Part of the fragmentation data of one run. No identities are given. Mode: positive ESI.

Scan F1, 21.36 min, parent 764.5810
Dominant at m/z 387.286, 378.263.
Intermediate at m/z 746.548, 404.283.
Minor at m/z 623.586, 361.283, 184.030.

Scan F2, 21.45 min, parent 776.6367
Dominant at m/z 184.048.
Intermediate at m/z 733.596, 392.285, 385.323, 186.089, 185.072.
Minor at m/z 758.588, 732.704, 652.694.

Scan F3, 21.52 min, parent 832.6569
Dominant at m/z 774.636, 773.631, 772.675.
Intermediate at m/z 800.670, 766.636, 691.763, 647.647, 633.738, 578.445, 184.110.
Minor at m/z 815.688, 813.737, 796.672, 795.605, 745.758, 649.762.

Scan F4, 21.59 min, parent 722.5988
Dominant at m/z 184.074.
Intermediate at m/z 186.079, 185.078.

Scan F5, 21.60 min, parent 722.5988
Dominant at m/z 184.073.
Intermediate at m/z 186.050, 185.053.

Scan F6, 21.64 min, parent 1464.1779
Dominant at m/z 744.622, 720.619.
Intermediate at m/z 927.748, 758.644, 734.675.
Minor at m/z 1405.228, 903.823, 742.976.

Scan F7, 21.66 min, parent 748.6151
Dominant at m/z 705.445, 184.002.
Intermediate at m/z 607.590, 186.054, 185.016.
Minor at m/z 625.660, 386.295.

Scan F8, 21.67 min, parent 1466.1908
Dominant at m/z 746.693, 720.702.
Intermediate at m/z 1407.210, 929.739, 903.709, 760.731, 745.875, 744.667, 734.707, 721.698, 720.033.
Minor at m/z 759.826, 722.642.

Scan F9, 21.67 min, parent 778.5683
Dominant at m/z 760.643, 394.331, 393.340, 392.331, 390.313, 386.311.
Intermediate at m/z 759.711, 637.679, 389.377, 387.316, 385.283.
Minor at m/z 735.646, 294.313.

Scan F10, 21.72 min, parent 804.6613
Dominant at m/z 663.535, 184.074.
Intermediate at m/z 761.515, 745.860, 745.510, 641.558, 625.675, 624.817, 514.933, 399.177, 397.756, 387.280, 386.279, 385.273, 384.329, 355.320, 186.078, 185.077, 164.009, 146.983, 120.966, 93.070.

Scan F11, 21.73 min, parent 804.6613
Dominant at m/z 761.580, 745.568, 663.680, 619.690, 420.472, 419.384.
Intermediate at m/z 786.689, 768.812, 746.674, 681.621, 676.559, 664.340, 605.672, 465.561, 464.383, 418.347, 387.429, 386.418, 385.342, 186.095, 184.050.
Minor at m/z 494.521.

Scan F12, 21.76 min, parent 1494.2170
Dominant at m/z 748.647, 747.645, 746.609.
Intermediate at m/z 1435.183, 930.680, 929.643, 762.658, 761.683, 760.610.
Minor at m/z 931.669.

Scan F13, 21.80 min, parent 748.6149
Dominant at m/z 184.056.
Intermediate at m/z 186.041, 185.051.

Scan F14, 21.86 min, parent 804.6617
Dominant at m/z 415.327, 390.287.
Intermediate at m/z 786.608, 663.536.
Minor at m/z 292.326.

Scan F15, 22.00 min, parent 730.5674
Dominant at m/z 712.616, 392.337, 391.333, 390.326, 340.329.
Intermediate at m/z 341.355, 339.318.
Minor at m/z 292.278.

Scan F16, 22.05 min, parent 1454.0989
Dominant at m/z 1393.072, 1188.632, 1144.963, 803.678, 748.839, 735.766, 734.636, 720.860.
Intermediate at m/z 924.918.

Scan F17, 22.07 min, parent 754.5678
Dominant at m/z 736.526, 394.321, 393.354, 392.347.
Intermediate at m/z 613.753, 363.304, 362.318, 361.309.
Minor at m/z 711.562, 710.569, 695.628.

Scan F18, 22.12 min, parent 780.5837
Dominant at m/z 762.648, 394.321, 393.336, 392.338, 388.318.
Intermediate at m/z 737.700, 721.591, 639.602, 389.322, 387.320.
Minor at m/z 761.688, 295.364, 294.341.

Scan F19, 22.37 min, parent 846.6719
Dominant at m/z 788.641, 705.614, 661.628.
Intermediate at m/z 787.578, 786.595.
Minor at m/z 802.494, 785.667, 704.899, 662.578.

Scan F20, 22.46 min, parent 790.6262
Dominant at m/z 184.074.
Intermediate at m/z 186.079, 185.078.
Minor at m/z 506.265, 441.240, 167.981, 125.000.

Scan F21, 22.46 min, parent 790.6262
Dominant at m/z 184.016.
Intermediate at m/z 747.505, 506.246, 441.219, 186.068, 185.023.
Minor at m/z 746.458, 508.312.

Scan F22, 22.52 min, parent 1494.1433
Dominant at m/z 746.882, 606.623, 605.720.
Intermediate at m/z 1134.051, 891.932, 805.920, 791.788, 790.705, 782.134, 774.179, 761.013, 748.428, 747.623, 734.698, 607.670.
Minor at m/z 1476.364.

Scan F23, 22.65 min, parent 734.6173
Dominant at m/z 593.558.
Intermediate at m/z 636.615, 614.532, 494.332, 184.037.
Minor at m/z 594.270, 555.454, 493.305, 466.336, 465.344.

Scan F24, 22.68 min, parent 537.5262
Dominant at m/z 281.300, 225.176.
Intermediate at m/z 519.932, 467.382, 299.237, 282.256, 280.191, 263.328, 257.291, 239.276, 169.121, 141.070, 127.147, 123.124, 99.101.
Minor at m/z 504.244, 151.155.

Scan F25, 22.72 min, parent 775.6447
Dominant at m/z 651.619, 634.609, 184.010.
Intermediate at m/z 757.721, 733.566, 732.633, 731.534, 717.566, 716.706, 677.620, 655.743, 650.609, 633.637, 632.668, 185.134.
Minor at m/z 758.575, 653.627, 635.734, 631.990, 511.384, 483.390, 414.361.

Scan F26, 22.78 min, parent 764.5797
Dominant at m/z 262.254.
Intermediate at m/z 721.518, 623.540, 280.265, 250.254, 184.074, 164.009, 120.967.
Minor at m/z 639.591, 602.590, 601.559, 586.594, 584.579, 481.271, 340.359, 279.269, 264.270, 185.078, 145.998, 109.102, 95.086.

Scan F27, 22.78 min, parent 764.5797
Dominant at m/z 721.539, 602.638, 584.634, 262.254.
Intermediate at m/z 639.646, 623.643, 586.644, 584.023, 184.064.
Minor at m/z 722.166, 641.602, 640.623, 601.594, 585.272, 572.717, 499.320, 386.271, 264.284.

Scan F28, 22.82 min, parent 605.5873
Dominant at m/z 588.616, 570.632, 346.386, 299.294.
Intermediate at m/z 587.924, 569.783, 341.358.
Minor at m/z 300.339, 265.312.

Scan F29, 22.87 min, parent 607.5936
Dominant at m/z 551.332, 537.316, 495.269.
Intermediate at m/z 467.239, 439.208.
Minor at m/z 534.739, 187.785, 173.175, 141.154, 95.087, 93.092.

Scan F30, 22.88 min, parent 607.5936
Dominant at m/z 590.695, 572.607, 551.350, 347.357, 300.311, 299.275.
Intermediate at m/z 589.947, 571.648, 537.318, 495.338, 348.428, 346.351, 301.352.
Minor at m/z 588.992, 570.409, 341.775, 302.292.

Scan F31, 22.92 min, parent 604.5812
Dominant at m/z 587.616, 586.596, 569.485, 345.307, 299.301, 264.269.
Intermediate at m/z 574.562, 347.281, 340.415, 282.316.
Minor at m/z 585.772, 362.300, 348.252, 335.271, 325.366, 305.303, 291.223, 265.329, 225.177.

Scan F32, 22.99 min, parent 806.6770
Dominant at m/z 415.367, 392.315.
Intermediate at m/z 806.688, 788.619, 665.716, 422.420, 421.380, 420.423.
Minor at m/z 763.590, 497.377, 446.397, 418.492, 390.422, 386.393, 294.332.

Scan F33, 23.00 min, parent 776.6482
Dominant at m/z 733.524, 184.032.
Intermediate at m/z 653.569, 635.596, 414.408, 186.038, 185.031.
Minor at m/z 483.215.

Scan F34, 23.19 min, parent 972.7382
Dominant at m/z 972.731, 954.745.
Intermediate at m/z 870.773, 648.729, 630.618, 314.283.
Minor at m/z 956.939, 914.480, 912.616, 911.725, 906.793, 835.167, 826.665, 812.680, 810.848, 774.579, 755.459, 612.591, 520.307, 386.176, 384.152, 348.031.

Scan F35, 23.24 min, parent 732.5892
Dominant at m/z 591.595.
Intermediate at m/z 714.633, 394.333, 393.345, 392.365, 340.338.
Minor at m/z 365.282, 364.318, 341.319, 339.348.

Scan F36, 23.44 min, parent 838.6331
Dominant at m/z 655.563, 654.610, 633.585, 146.983.
Intermediate at m/z 838.634, 779.559, 778.604, 653.607.
Minor at m/z 777.600, 652.603, 467.256.

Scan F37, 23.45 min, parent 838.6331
Dominant at m/z 779.820, 778.685.
Intermediate at m/z 777.831, 655.621.

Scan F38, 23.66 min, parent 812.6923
Dominant at m/z 184.074.
Intermediate at m/z 753.578, 629.568, 265.273, 264.269, 208.000, 146.982.
Minor at m/z 778.471, 755.526, 553.494, 543.191, 506.176, 438.952, 425.052, 365.174, 255.240, 254.231, 207.079, 148.098, 115.088, 107.966, 91.093.

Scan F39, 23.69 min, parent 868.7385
Dominant at m/z 810.729, 792.753.
Intermediate at m/z 825.715, 809.845, 808.803, 792.060, 648.575, 630.687, 528.271, 184.047.
Minor at m/z 811.996, 793.364, 564.418, 529.295, 463.379.

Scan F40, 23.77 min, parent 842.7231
Dominant at m/z 784.665, 766.648.
Intermediate at m/z 799.607, 783.866, 622.515, 604.574, 183.995.
Minor at m/z 785.347, 782.734, 765.342.

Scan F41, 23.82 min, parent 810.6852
Dominant at m/z 751.575, 627.606, 626.590, 184.074, 146.983.
Intermediate at m/z 750.584, 669.581, 647.601, 627.524, 605.568, 419.346, 418.342, 291.234, 264.271, 262.254, 185.078, 164.009, 133.087, 120.967.
Minor at m/z 767.566, 247.208, 208.000.

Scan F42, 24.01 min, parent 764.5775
Dominant at m/z 640.603, 146.982.
Minor at m/z 618.620, 600.609, 184.074.

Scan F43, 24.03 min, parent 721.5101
Dominant at m/z 703.651, 597.656, 184.066.
Intermediate at m/z 704.565, 702.838, 699.369, 685.675, 674.718, 663.661, 661.951, 623.664, 580.748, 575.660, 493.530, 465.427, 437.295, 410.470, 392.765, 384.742, 185.111.
Minor at m/z 527.374, 415.232.

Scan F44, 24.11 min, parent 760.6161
Dominant at m/z 742.629, 394.290, 393.289, 392.320, 368.359, 184.051.
Intermediate at m/z 760.609, 741.668, 397.368, 396.472, 369.368, 367.357, 366.263, 365.288, 364.290.
Minor at m/z 619.599, 422.445, 421.399, 395.391, 391.434, 295.304, 294.283.

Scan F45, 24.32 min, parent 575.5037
Dominant at m/z 557.650, 556.657, 321.378, 265.277, 247.280, 237.226, 137.134, 121.096.
Intermediate at m/z 539.567, 517.529, 515.383, 501.573, 339.258, 323.217, 319.343, 293.348, 263.290, 165.201, 163.125, 153.169, 151.148, 135.159.

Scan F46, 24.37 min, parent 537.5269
Dominant at m/z 297.297, 281.221, 263.267, 225.156.
Intermediate at m/z 239.215, 183.167, 169.144, 165.159, 155.132, 151.134, 141.085, 127.093, 123.041, 113.140.
Minor at m/z 519.575, 179.139, 137.110, 125.142, 97.081.

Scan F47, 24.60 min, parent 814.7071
Dominant at m/z 264.270, 184.074.
Intermediate at m/z 374.226, 265.273, 182.118.
Minor at m/z 740.264, 519.882, 506.435, 496.787, 462.456, 439.124, 408.457, 400.342, 131.924, 100.018, 91.058.

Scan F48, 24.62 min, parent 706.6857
Dominant at m/z 688.824, 675.771, 648.508, 630.778, 580.294, 184.120.
Intermediate at m/z 674.573, 671.132, 649.605, 646.559, 634.829, 622.832, 613.004, 581.718, 565.308, 561.630, 447.696, 433.378, 414.494, 407.431, 364.256, 356.355.

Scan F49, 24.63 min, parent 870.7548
Dominant at m/z 794.698.
Intermediate at m/z 812.711, 811.931, 650.598, 632.644, 184.025.

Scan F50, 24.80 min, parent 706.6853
Dominant at m/z 184.074.
Intermediate at m/z 580.366, 454.226, 399.095.
Minor at m/z 434.054, 277.905, 269.924, 248.187, 232.800, 209.002, 205.871, 154.189, 137.093, 136.973, 132.980, 120.977, 104.106, 100.017.

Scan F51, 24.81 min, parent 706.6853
Dominant at m/z 688.583, 675.616, 580.412, 183.998.
Intermediate at m/z 689.673, 676.410, 648.589, 646.611, 643.187, 631.803, 630.808, 624.476, 621.504, 605.514, 579.557, 575.277, 565.619, 393.391, 356.380.
Minor at m/z 670.778, 662.494, 444.480.

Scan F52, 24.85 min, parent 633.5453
Dominant at m/z 615.628, 614.645, 263.243, 262.231.
Intermediate at m/z 616.656, 602.641, 335.280, 264.276.
Minor at m/z 613.104, 603.617, 541.629, 393.391, 370.444, 363.362, 349.282, 327.303, 284.218, 281.291, 266.322, 265.270.

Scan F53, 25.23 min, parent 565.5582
Dominant at m/z 309.260, 297.310, 291.359, 253.261, 183.159, 169.120, 155.115.
Intermediate at m/z 325.380, 281.257, 239.220, 211.131, 197.192, 151.192, 141.119, 137.100, 127.090, 123.159, 113.134.
Minor at m/z 547.609, 307.709, 299.332, 207.151.

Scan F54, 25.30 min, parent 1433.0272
Dominant at m/z 1389.536, 1377.765, 897.552, 885.690, 881.629, 874.731, 868.595, 858.633, 857.516, 853.734, 843.658, 839.501, 826.738, 653.588.
Intermediate at m/z 1375.501, 1163.977, 884.703, 867.650, 854.617, 850.457, 824.699, 606.487.

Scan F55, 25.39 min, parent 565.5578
Dominant at m/z 309.337, 291.318, 281.288.
Intermediate at m/z 548.486, 547.490, 327.391, 257.290, 253.269, 239.233, 183.205, 169.167, 165.214, 155.129, 141.098.
Minor at m/z 523.576, 308.181, 252.225, 221.137, 211.223, 151.184, 125.138, 123.148.

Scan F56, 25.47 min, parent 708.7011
Dominant at m/z 676.731, 650.680, 632.746.
Intermediate at m/z 690.549, 675.829, 653.274, 652.287, 648.444, 636.935, 634.395, 631.852, 579.786, 559.073, 551.683, 538.558, 508.679, 441.349, 359.739, 347.786, 269.056.
Minor at m/z 411.498, 341.335.

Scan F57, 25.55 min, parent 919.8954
Dominant at m/z 605.601, 369.350.
Intermediate at m/z 919.894, 338.307, 268.301.

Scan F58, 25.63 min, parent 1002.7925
Dominant at m/z 984.910, 983.848.
Intermediate at m/z 986.550, 985.871, 971.020, 943.754, 942.911, 934.641, 920.621, 912.805, 911.940, 870.751, 869.685, 857.192, 819.856, 766.681, 738.563, 657.726, 656.648, 504.408, 400.385, 399.313.

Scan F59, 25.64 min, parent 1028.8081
Dominant at m/z 1028.817, 969.862, 968.863, 764.624.
Intermediate at m/z 1011.024, 1009.821, 998.875, 982.915, 970.853, 946.677, 922.982, 915.079, 885.266, 845.852, 845.039, 844.050, 746.707, 730.204, 719.568, 718.628, 522.402, 504.363.

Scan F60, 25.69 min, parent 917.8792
Dominant at m/z 605.950.
Intermediate at m/z 899.897.
Minor at m/z 618.670.

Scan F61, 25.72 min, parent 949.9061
Dominant at m/z 605.601, 399.360.
Intermediate at m/z 338.307, 268.301.
Minor at m/z 949.907, 606.605, 400.363, 132.066.

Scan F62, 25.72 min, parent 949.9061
Dominant at m/z 606.181, 605.551.
Minor at m/z 931.853, 268.329.

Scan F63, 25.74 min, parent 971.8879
Dominant at m/z 941.053, 940.058.
Intermediate at m/z 841.027.
Minor at m/z 955.077, 954.058, 896.027, 634.721.

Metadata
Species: Homo sapiens
MS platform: LTQ Orbitrap Velos
This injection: time: 48 h; strain: HEK293T; material: cells; treatment: viral protein NSP7 plasmid
Title: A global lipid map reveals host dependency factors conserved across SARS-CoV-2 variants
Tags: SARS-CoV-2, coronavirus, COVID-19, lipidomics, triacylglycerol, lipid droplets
